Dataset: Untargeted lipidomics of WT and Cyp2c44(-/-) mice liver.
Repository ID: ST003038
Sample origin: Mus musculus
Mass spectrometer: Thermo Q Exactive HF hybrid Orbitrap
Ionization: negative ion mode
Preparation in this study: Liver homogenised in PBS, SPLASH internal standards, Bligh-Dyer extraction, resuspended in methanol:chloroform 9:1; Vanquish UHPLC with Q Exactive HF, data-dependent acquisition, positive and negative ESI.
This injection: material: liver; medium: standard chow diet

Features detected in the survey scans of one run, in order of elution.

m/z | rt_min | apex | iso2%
469.3543 | 5.74 | 5.3e5 | -
413.3282 | 5.74 | 5.3e5 | -
413.3646 | 5.74 | 5.2e5 | -
369.2053 | 5.74 | 5.2e5 | -
403.1982 | 5.74 | 5.0e5 | -
437.3642 | 5.74 | 4.9e5 | -
375.1670 | 5.74 | 4.9e5 | -
419.1933 | 5.74 | 4.8e5 | -
446.1408 | 5.74 | 4.6e5 | -
569.4065 | 5.74 | 4.6e5 | -
495.3703 | 5.74 | 4.4e5 | -
537.4170 | 5.74 | 4.3e5 | -
387.2033 | 5.74 | 4.2e5 | -
479.3748 | 5.74 | 4.2e5 | -
595.4223 | 5.74 | 4.1e5 | -
581.4065 | 5.74 | 4.0e5 | -
385.2606 | 5.74 | 3.9e5 | -
565.4115 | 5.74 | 3.8e5 | -
579.4271 | 5.74 | 3.7e5 | -
641.4634 | 5.74 | 3.6e5 | -
415.1985 | 5.74 | 3.6e5 | -
389.1829 | 5.74 | 3.6e5 | -
433.2088 | 5.74 | 3.5e5 | -
509.4205 | 5.74 | 3.5e5 | -
477.2347 | 5.74 | 3.4e5 | -
507.4058 | 5.74 | 3.3e5 | -
537.3811 | 5.74 | 3.3e5 | -
293.1795 | 5.74 | 3.3e5 | -
485.3857 | 5.74 | 3.2e5 | -
461.2406 | 5.74 | 3.2e5 | -
369.2654 | 5.74 | 3.2e5 | -
594.3413 | 5.74 | 3.2e5 | -
471.3706 | 5.74 | 3.1e5 | -
511.3668 | 5.74 | 3.1e5 | -
655.4792 | 5.74 | 3.1e5 | -
551.3968 | 5.74 | 3.1e5 | -
613.4318 | 5.74 | 3.1e5 | -
309.1741 | 5.74 | 3.0e5 | -
467.3382 | 5.74 | 3.0e5 | -
371.1721 | 5.74 | 2.9e5 | -
667.4793 | 5.74 | 2.9e5 | -
607.4579 | 5.74 | 2.8e5 | -
441.3230 | 5.74 | 2.8e5 | -
555.3893 | 5.74 | 2.8e5 | -
391.1625 | 5.74 | 2.8e5 | -
431.2295 | 5.74 | 2.8e5 | -
535.4013 | 5.74 | 2.7e5 | -
431.1931 | 5.74 | 2.7e5 | -
445.2455 | 5.74 | 2.6e5 | -
445.2087 | 5.74 | 2.6e5 | -
557.4063 | 5.74 | 2.6e5 | -
599.4528 | 5.74 | 2.6e5 | -
333.1205 | 5.74 | 2.6e5 | -
499.3656 | 5.74 | 2.6e5 | -
347.1359 | 5.74 | 2.6e5 | -
436.1120 | 5.74 | 2.5e5 | -
475.2196 | 5.74 | 2.5e5 | -
484.3733 | 5.74 | 2.4e5 | -
622.3727 | 5.74 | 2.4e5 | -
611.4171 | 5.74 | 2.4e5 | -
417.1390 | 5.74 | 2.4e5 | -
627.4471 | 5.74 | 2.3e5 | -
599.4172 | 5.74 | 2.2e5 | -
497.3504 | 5.74 | 2.1e5 | -
447.1884 | 5.74 | 2.1e5 | -
683.4738 | 5.74 | 2.1e5 | -
429.2138 | 5.74 | 2.1e5 | -
507.3697 | 5.74 | 2.1e5 | -
419.2295 | 5.74 | 2.1e5 | -
397.2962 | 5.74 | 2.0e5 | -
409.2973 | 5.74 | 2.0e5 | -
341.1614 | 5.74 | 2.0e5 | -
377.1827 | 5.74 | 1.9e5 | -
571.4231 | 5.74 | 1.9e5 | -
435.1885 | 5.74 | 1.9e5 | -
637.4325 | 5.74 | 1.9e5 | -
584.4621 | 5.74 | 1.9e5 | -
489.2713 | 5.74 | 1.9e5 | -
586.3155 | 5.74 | 1.9e5 | -
505.2671 | 5.74 | 1.9e5 | -
859.4811 | 5.74 | 1.8e5 | -
497.4209 | 5.74 | 1.8e5 | -
533.2604 | 5.74 | 1.8e5 | -
567.3911 | 5.74 | 1.8e5 | -
473.2404 | 5.74 | 1.8e5 | -
341.2336 | 5.74 | 1.8e5 | -
657.4576 | 5.74 | 1.8e5 | -
601.4328 | 5.74 | 1.8e5 | -
389.2197 | 5.74 | 1.7e5 | -
433.2455 | 5.74 | 1.7e5 | -
613.4661 | 5.74 | 1.6e5 | -
449.2046 | 5.74 | 1.5e5 | -
713.4851 | 5.74 | 1.5e5 | -
443.2662 | 5.74 | 1.4e5 | -
588.3312 | 5.74 | 1.3e5 | -
564.3310 | 5.76 | 1.3e6 | -
493.3907 | 5.76 | 7.9e5 | -
523.4011 | 5.76 | 6.4e5 | -
551.4324 | 5.76 | 5.6e5 | -
890.4684 | 5.76 | 4.9e5 | -
580.3266 | 5.76 | 4.8e5 | -
417.2870 | 5.76 | 3.3e5 | -
609.4376 | 5.76 | 2.9e5 | -
702.3987 | 5.76 | 2.9e5 | -
329.1250 | 5.76 | 2.8e5 | -
549.4171 | 5.76 | 2.8e5 | -
447.2244 | 5.76 | 2.8e5 | -
513.4169 | 5.76 | 2.7e5 | -
471.4063 | 5.76 | 2.7e5 | -
625.4309 | 5.76 | 2.7e5 | -
383.2811 | 5.76 | 2.6e5 | -
451.3803 | 5.76 | 2.3e5 | -
443.3026 | 5.76 | 2.3e5 | -
455.3389 | 5.76 | 2.2e5 | -
381.3020 | 5.76 | 1.8e5 | -
429.1774 | 5.76 | 1.7e5 | -
385.1513 | 5.76 | 1.7e5 | -
483.3347 | 5.76 | 1.5e5 | -
654.4671 | 5.76 | 1.4e5 | -
521.2607 | 5.76 | 1.4e5 | -
563.3955 | 5.76 | 1.3e5 | -
840.4676 | 5.76 | 1.3e5 | -
607.4220 | 5.76 | 1.3e5 | -
737.5217 | 5.76 | 1.2e5 | -
667.4429 | 5.76 | 1.2e5 | -
481.3904 | 5.78 | 1.3e6 | -
439.3800 | 5.78 | 8.2e5 | -
425.3647 | 5.78 | 4.9e5 | -
692.4128 | 5.78 | 2.3e5 | -
381.2653 | 5.78 | 1.7e5 | -
426.3025 | 5.80 | 7.7e5 | -
592.3270 | 5.80 | 1.5e5 | -
716.4150 | 5.80 | 1.4e5 | -
622.3346 | 5.82 | 3.9e5 | -
667.3080 | 5.82 | 3.5e5 | -
602.3486 | 5.84 | 6.5e5 | -
785.4107 | 5.86 | 7.4e5 | -
704.4151 | 5.88 | 4.7e5 | -
604.3262 | 5.88 | 3.2e5 | -
680.4155 | 5.88 | 2.9e5 | -
215.1291 | 5.88 | 1.6e5 | -
654.3602 | 5.89 | 1.4e6 | 21
555.4438 | 5.89 | 1.3e6 | -
231.9320 | 5.89 | 1.3e6 | -
453.3595 | 5.89 | 1.0e6 | -
481.3905 | 5.89 | 9.4e5 | -
265.1484 | 5.89 | 8.8e5 | -
323.2237 | 5.89 | 7.2e5 | -
411.3127 | 5.89 | 6.9e5 | -
427.3436 | 5.89 | 6.9e5 | -
473.2835 | 5.89 | 6.9e5 | -
497.3859 | 5.89 | 6.3e5 | -
553.4119 | 5.89 | 6.2e5 | -
329.1616 | 5.89 | 6.1e5 | -
422.1414 | 5.89 | 5.6e5 | -
608.3212 | 5.89 | 5.4e5 | -
375.1671 | 5.89 | 5.2e5 | -
469.3540 | 5.89 | 5.2e5 | -
419.1937 | 5.89 | 5.2e5 | -
383.3177 | 5.89 | 5.1e5 | -
315.1461 | 5.89 | 5.1e5 | -
389.1830 | 5.89 | 4.9e5 | -
359.1722 | 5.89 | 4.8e5 | -
387.2036 | 5.89 | 4.7e5 | -
352.2865 | 5.89 | 4.7e5 | -
525.3821 | 5.89 | 4.2e5 | -
655.4791 | 5.89 | 4.1e5 | -
527.3968 | 5.89 | 4.0e5 | -
481.3545 | 5.89 | 4.0e5 | -
595.4221 | 5.89 | 3.9e5 | -
451.3437 | 5.89 | 3.7e5 | -
609.4375 | 5.89 | 3.7e5 | -
461.2406 | 5.89 | 3.6e5 | -
343.1409 | 5.89 | 3.6e5 | -
417.1780 | 5.89 | 3.6e5 | -
329.1254 | 5.89 | 3.5e5 | -
373.1516 | 5.89 | 3.5e5 | -
387.1673 | 5.89 | 3.4e5 | -
395.3174 | 5.89 | 3.4e5 | -
477.2351 | 5.89 | 3.4e5 | -
427.3799 | 5.89 | 3.3e5 | -
293.1795 | 5.89 | 3.3e5 | -
433.2086 | 5.89 | 3.3e5 | -
565.4114 | 5.89 | 3.3e5 | -
355.3227 | 5.89 | 3.3e5 | -
431.1932 | 5.89 | 3.3e5 | -
309.1744 | 5.89 | 3.3e5 | -
639.4485 | 5.89 | 3.3e5 | -
259.0826 | 5.89 | 3.2e5 | -
371.1722 | 5.89 | 3.2e5 | -
331.1773 | 5.89 | 3.2e5 | -
313.1308 | 5.89 | 3.1e5 | -
413.3284 | 5.89 | 3.1e5 | -
333.1566 | 5.89 | 3.1e5 | -
401.1827 | 5.89 | 3.0e5 | -
431.2296 | 5.89 | 3.0e5 | -
383.2813 | 5.89 | 3.0e5 | -
417.2142 | 5.89 | 3.0e5 | -
299.1872 | 5.89 | 2.9e5 | -
315.1098 | 5.89 | 2.9e5 | -
